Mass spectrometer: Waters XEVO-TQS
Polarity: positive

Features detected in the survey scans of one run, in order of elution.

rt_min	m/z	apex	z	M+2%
17.51	359.018	3.9e6	-	-
17.51	81.747	3.7e6	-	-
17.51	363.819	3.6e6	-	-
17.51	303.964	3.4e6	-	-
17.51	363.691	3.3e6	-	-
17.51	224.133	3.3e6	-	-
17.51	202.238	3.3e6	-	-
17.51	200.829	3.3e6	-	-
17.51	190.970	3.0e6	-	-
17.51	358.761	3.0e6	-	-
17.51	193.147	2.9e6	-	-
17.56	336.676	5.0e6	-	-
17.56	338.212	4.3e6	-	-
17.56	154.094	4.3e6	-	-
17.56	359.082	4.3e6	-	-
17.56	337.444	4.0e6	-	-
17.56	825.329	3.8e6	-	-
17.56	407.669	3.7e6	-	-
17.56	201.022	3.5e6	-	-
17.56	141.225	3.5e6	-	-
17.56	407.989	3.4e6	-	-
17.56	171.188	3.1e6	-	-
17.56	407.861	3.1e6	-	-
17.56	261.072	3.0e6	-	-
17.56	208.128	2.7e6	-	-
17.61	138.985	5.5e6	-	-
17.61	336.740	5.2e6	-	-
17.61	191.098	4.3e6	-	-
17.61	408.053	3.7e6	-	-
17.61	200.765	3.6e6	-	-
17.61	183.608	3.1e6	-	-
17.61	209.984	2.5e6	-	-
17.67	337.828	3.8e6	-	-
17.67	149.996	3.7e6	-	-
17.67	310.109	3.3e6	-	-
17.67	200.189	3.0e6	-	-
17.67	211.137	2.9e6	-	-
17.72	336.868	5.9e6	-	-
17.72	336.804	5.8e6	-	-
17.72	198.653	5.4e6	-	-
17.72	184.248	5.2e6	-	-
17.72	138.600	4.3e6	-	-
17.72	200.958	3.8e6	-	-
17.72	97.945	3.4e6	-	-
17.72	309.981	3.1e6	-	-
17.72	170.932	3.1e6	-	-
17.72	407.733	3.0e6	-	-
17.72	90.583	3.0e6	-	-
17.72	154.286	2.9e6	-	-
17.72	260.944	2.8e6	-	-
17.77	157.551	5.8e6	-	-
17.77	242.890	5.0e6	-	-
17.77	338.468	4.5e6	-	-
17.77	141.033	4.2e6	-	-
17.77	204.030	4.2e6	-	-
17.77	139.305	3.9e6	-	-
17.77	337.892	3.8e6	-	-
17.77	210.176	3.7e6	-	-
17.77	346.406	3.7e6	-	-
17.77	407.925	3.4e6	-	-
17.83	336.932	7.0e6	-	-
17.83	139.049	6.7e6	-	-
17.83	337.956	4.7e6	-	-
17.83	338.276	4.4e6	-	-
17.83	140.393	4.1e6	-	-
17.83	98.009	3.7e6	-	-
17.83	142.122	3.7e6	-	-
17.83	198.525	3.1e6	-	-
17.83	184.312	2.8e6	-	-
17.88	338.340	4.9e6	-	-
17.88	228.230	4.5e6	-	-
17.88	149.804	4.2e6	-	-
17.88	198.589	3.8e6	-	-
17.88	181.559	3.3e6	-	-
17.93	157.615	7.2e6	-	-
17.93	337.380	5.0e6	-	-
17.93	98.202	4.7e6	-	-
17.93	338.084	4.5e6	-	-
17.93	247.948	4.3e6	-	-
17.93	146.539	4.0e6	-	-
17.93	304.220	3.8e6	-	-
17.93	182.391	3.7e6	-	-
17.93	98.074	3.4e6	-	-
17.93	181.367	3.3e6	-	-
17.93	152.045	3.0e6	-	-
17.98	332.579	4.7e6	-	-
17.98	363.883	4.2e6	-	-
17.98	121.634	3.9e6	-	-
17.98	310.173	3.3e6	-	-
17.98	195.324	3.0e6	-	-
17.98	124.643	2.9e6	-	-
18.04	206.847	5.3e6	-	-
18.04	363.755	3.8e6	-	-
18.09	139.497	6.3e6	-	-
18.09	81.555	5.3e6	-	-
18.09	247.628	5.1e6	-	-
18.09	227.142	4.8e6	-	-
18.09	154.606	4.7e6	-	-
18.09	81.747	4.6e6	-	-
18.09	228.102	4.4e6	-	-
